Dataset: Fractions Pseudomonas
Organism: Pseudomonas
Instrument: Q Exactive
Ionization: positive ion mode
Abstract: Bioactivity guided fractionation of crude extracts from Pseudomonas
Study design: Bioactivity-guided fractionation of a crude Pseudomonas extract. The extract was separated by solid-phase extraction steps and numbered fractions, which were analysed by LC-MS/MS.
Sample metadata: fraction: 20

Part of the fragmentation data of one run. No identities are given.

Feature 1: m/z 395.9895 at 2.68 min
50-100%	289.0086
15-50%	333.9893, 307.0193
4-15%	320.9984, 293.0040

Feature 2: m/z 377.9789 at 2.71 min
50-100%	289.0086
15-50%	333.9886
4-15%	307.0193, 320.9993, 146.0598, 301.0083, 293.0027

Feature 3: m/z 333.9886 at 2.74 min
50-100%	289.0085
15-50%	333.9887, 307.0195, 320.9990
4-15%	289.0399, 146.0600, 301.0071

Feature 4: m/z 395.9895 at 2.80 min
50-100%	289.0081
15-50%	333.9888
4-15%	307.0197, 207.9110

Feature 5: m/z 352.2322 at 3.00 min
50-100%	352.2318, 292.1991
15-50%	249.1935

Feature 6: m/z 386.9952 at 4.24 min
50-100%	343.0044, 303.9570, 386.9942
15-50%	327.0276, 301.9410, 298.9950, 313.9768, 287.9806
4-15%	317.9366, 217.9924, 311.9626, 285.9665, 286.0007, 301.0114

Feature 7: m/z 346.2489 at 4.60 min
50-100%	314.2218
15-50%	286.2271, 346.2477

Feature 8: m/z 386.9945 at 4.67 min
50-100%	343.0052, 303.9565
15-50%	386.9948, 327.0258, 301.9415, 317.9365, 287.9795
4-15%	298.9954, 324.9935, 301.0103, 285.9655, 311.9630, 313.9764, 285.9995, 315.9920

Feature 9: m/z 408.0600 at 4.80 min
50-100%	408.0563
15-50%	393.0330
4-15%	273.9957
0-4%	246.0009

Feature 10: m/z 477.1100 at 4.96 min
50-100%	263.0135, 477.1128
15-50%	264.0212

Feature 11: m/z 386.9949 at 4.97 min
50-100%	343.0049, 386.9948, 303.9574
15-50%	369.0550, 327.0269, 287.9803, 301.9430, 317.9367
4-15%	298.9971, 313.9771, 324.9948, 328.0164, 311.9627, 301.0123, 309.0191

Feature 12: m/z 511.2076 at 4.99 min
50-100%	217.0429, 511.2087
15-50%	279.1408, 261.1845, 480.1650, 177.0912
4-15%	135.0442

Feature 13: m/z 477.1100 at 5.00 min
50-100%	263.0137, 477.1127
15-50%	239.1995, 264.0216
4-15%	431.0002, 458.9927

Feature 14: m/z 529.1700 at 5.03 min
50-100%	497.1386
15-50%	250.0056, 529.1643, 276.9928

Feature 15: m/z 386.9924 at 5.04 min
50-100%	343.0050, 303.9573, 386.9947
15-50%	327.0276, 287.9793, 301.9421
4-15%	298.9955, 324.9947, 313.9781, 311.9617, 285.9653, 317.9385, 301.0103

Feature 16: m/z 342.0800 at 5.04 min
50-100%	342.0824
15-50%	187.0615, 191.0353, 186.0581, 188.0533, 189.0569, 193.0308, 162.0379, 160.0426, 161.0464, 190.0320, 192.0268
4-15%	163.0416
0-4%	181.0503, 183.0464

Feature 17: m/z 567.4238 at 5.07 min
50-100%	567.4219
15-50%	255.1454
4-15%	140.0816, 158.0925, 383.7653, 303.8787, 176.0009, 135.9259

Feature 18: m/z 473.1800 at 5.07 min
50-100%	473.1753
15-50%	437.1984
4-15%	263.0136, 347.1077, 339.0890
0-4%	250.0059, 374.0591, 276.0206, 311.1304, 255.0686, 236.9977, 248.9981

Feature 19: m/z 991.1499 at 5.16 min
50-100%	605.1616
15-50%	343.0048, 522.1241, 438.0304, 561.1716, 324.9935
4-15%	313.9782, 452.0037, 311.9619, 420.0187, 606.1624, 604.1647, 502.0981

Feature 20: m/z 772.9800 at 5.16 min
50-100%	386.9945, 343.0049
15-50%	303.9566, 327.0280
4-15%	287.9809, 772.9838, 301.0114

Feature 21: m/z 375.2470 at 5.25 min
50-100%	190.0319
15-50%	249.1847, 375.2467
4-15%	164.0789, 163.0750, 105.0333

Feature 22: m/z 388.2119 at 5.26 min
50-100%	163.0753
15-50%	370.0759, 105.0335
4-15%	327.0222, 344.0064, 304.9576

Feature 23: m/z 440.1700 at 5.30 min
50-100%	440.1709
4-15%	310.0887, 412.0063, 422.1928
0-4%	423.1382, 411.1259, 328.1008, 412.1656, 222.0042, 340.0382, 129.0699, 311.1030, 232.1492, 224.1142, 181.1008, 102.9140

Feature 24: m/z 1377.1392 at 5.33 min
50-100%	605.1622, 522.1250
15-50%	343.0051, 561.1724, 438.0308, 324.9937, 313.9773
4-15%	991.1430, 606.1646, 311.9621, 452.0086, 603.1620, 520.1118

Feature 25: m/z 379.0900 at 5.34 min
50-100%	347.0708
15-50%	266.9580, 97.0648, 149.0225
4-15%	251.0132, 319.0752, 361.1983, 222.9685, 248.9465

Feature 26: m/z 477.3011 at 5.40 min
50-100%	459.1943, 263.2003
4-15%	375.1938, 265.0096, 181.1008, 441.1815, 263.0128, 235.1686, 252.0028, 361.2164, 291.0464, 430.9980, 459.2561

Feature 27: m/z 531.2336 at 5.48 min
50-100%	219.0587
15-50%	118.0320, 201.1017, 237.0690
4-15%	206.0267, 100.0213, 295.0573

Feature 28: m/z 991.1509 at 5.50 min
50-100%	605.1617
15-50%	343.0049, 522.1244, 561.1722, 438.0301, 324.9938, 313.9777
4-15%	311.9611, 452.0021, 420.0204, 606.1654, 309.0175

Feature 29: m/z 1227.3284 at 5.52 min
50-100%	605.1625
15-50%	522.1256, 561.1740, 343.0063, 438.0325, 324.9937
4-15%	452.0055, 1135.8904, 313.9762, 604.1587, 318.1652, 797.8821

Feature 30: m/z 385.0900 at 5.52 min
50-100%	385.0887, 313.0287, 274.0055, 236.9979
15-50%	250.9772, 315.0447, 367.0764
4-15%	324.0215, 328.0151, 314.0373, 149.0960, 342.0319, 287.0140, 250.0048
0-4%	275.0130
